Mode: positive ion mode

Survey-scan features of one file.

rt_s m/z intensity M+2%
1066 667.544 7.6e1 -
1066 426.386 6.2e1 -
1066 352.297 5.4e1 -
1066 428.397 4.4e1 -
1066 367.315 4.4e1 -
1066 638.626 1.4e2 -
1066 495.440 1.4e2 -
1066 527.413 1.2e2 -
1066 558.476 1.2e2 -
1066 489.396 1.2e2 -
1066 515.412 1.1e2 -
1066 682.602 9.7e1 -
1066 423.350 9.0e1 -
1066 394.334 7.8e1 -
1066 663.455 7.1e1 -
1066 541.534 7.0e1 -
1066 497.370 6.8e1 -
1066 434.363 6.5e1 -
1066 684.180 6.2e1 -
1066 442.418 5.4e1 -
1066 195.122 4.2e1 -
1067 547.477 1.4e2 -
1067 543.439 1.4e2 -
1067 585.473 1.4e2 -
1067 525.495 1.2e2 -
1067 408.347 1.0e2 -
1067 462.387 9.3e1 -
1067 379.295 7.7e1 -
1067 371.272 6.7e1 -
1067 412.371 5.9e1 -
1067 383.321 4.5e1 -
1068 407.323 1.1e2 -
1068 487.812 1.0e2 -
1068 497.465 1.0e2 -
1068 391.279 7.5e1 -
1068 737.523 5.8e1 -
1069 661.611 1.1e2 -
1069 104.009 1.1e2 -
1070 421.787 1.4e2 -
1070 183.958 1.3e2 -
1071 170.965 7.8e1 -
1071 279.850 6.1e1 -
1071 130.009 1.0e2 -
1072 277.858 1.1e2 -
1072 199.982 1.0e2 -
1072 110.521 8.3e1 -
1072 169.978 1.1e2 -
1072 184.987 1.0e2 -
1072 253.838 4.8e1 -
1072 312.876 4.8e1 -
1072 307.864 3.5e1 -
1073 163.993 5.9e1 -
1073 398.750 5.3e1 -
1073 112.958 4.5e1 -
1073 416.766 3.4e1 -
1073 289.852 9.6e1 -
1073 296.861 8.1e1 -
1073 271.886 6.1e1 -
1073 112.963 5.8e1 -
1073 105.962 5.4e1 -
1073 512.807 5.0e1 -
1074 275.885 1.0e2 -
1074 305.877 5.9e1 -
1074 246.929 3.3e1 -
1074 138.999 5.3e1 -
1074 449.787 4.2e1 -
1074 176.972 4.1e1 -
1074 418.775 3.7e1 -
1074 244.869 3.4e1 -
1074 273.880 3.3e1 -
1075 297.878 1.3e2 -
1075 147.969 1.2e2 -
1075 276.889 4.9e1 -
1075 262.865 4.7e1 -
1075 137.970 3.7e1 -
1075 171.993 1.1e2 -
1075 183.986 9.1e1 -
1075 247.944 6.9e1 -
1075 371.787 5.2e1 -
1075 126.965 4.8e1 -
1076 257.878 3.7e1 -
1076 525.700 3.5e1 -
1076 200.996 5.8e1 -
1076 109.021 4.9e1 -
1076 404.799 4.1e1 -
1076 598.626 3.3e1 -
1076 131.975 3.3e1 -
1077 304.884 1.2e2 -
1077 263.864 7.4e1 -
1077 276.893 6.5e1 -
1077 408.778 1.4e2 -
1077 254.857 7.4e1 -
1077 480.699 6.8e1 -
1077 494.803 5.5e1 -
1077 129.959 4.0e1 -
1077 597.626 3.8e1 -
1077 517.697 3.5e1 -
1078 247.941 6.9e1 -
1078 288.885 6.6e1 -
1078 301.891 4.6e1 -
1078 406.780 4.2e1 -
1078 314.885 3.3e1 -
1079 262.860 3.7e1 -
1079 117.961 3.3e1 -
1079 361.788 4.7e1 -
1080 102.014 5.3e1 -
1080 480.705 7.6e1 -
1080 276.890 6.5e1 -
1080 112.962 4.0e1 -
1080 406.784 3.8e1 -
1081 285.889 7.8e1 -
1081 143.964 7.3e1 -
1081 300.895 6.6e1 -
1081 140.959 4.7e1 -
1081 143.043 3.4e1 -
1081 288.890 6.3e1 -
1081 155.995 4.3e1 -
1081 241.883 4.1e1 -
1081 152.999 3.8e1 -
1082 509.706 4.7e1 -
1082 260.876 5.4e1 -
1082 289.885 3.6e1 -
1083 114.967 1.2e2 -
1083 143.962 7.6e1 -
1083 288.885 5.4e1 -
1084 318.788 6.7e1 -
1084 285.893 4.1e1 -
1084 271.884 3.4e1 -
1085 131.971 3.9e1 -
1085 263.865 5.5e1 -
1085 126.971 4.1e1 -
1086 276.894 5.0e1 -
1086 112.958 4.0e1 -
1088 275.884 4.7e1 -
1090 453.770 3.4e1 -
1093 408.773 4.2e1 -
1093 142.960 7.3e1 -
1094 182.980 1.3e2 -
1095 363.779 3.4e1 -
1098 263.866 3.2e1 -
1101 142.962 7.0e1 -
1102 182.976 6.6e1 -
1103 145.933 4.4e1 -
1104 258.880 6.8e1 -
1106 139.964 4.6e1 -
1106 258.884 4.8e1 -
1106 117.935 4.5e1 -
1111 145.934 5.1e1 -
1112 146.937 4.5e1 -
1113 186.956 3.9e1 -
1114 135.945 5.4e1 -
1114 145.929 3.8e1 -
1119 159.967 3.4e1 -
1138 145.931 5.0e1 -
1145 143.958 3.9e1 -
1147 117.936 5.5e1 -
1147 143.960 4.4e1 -
1149 107.951 3.9e1 -
1154 163.942 3.3e1 -
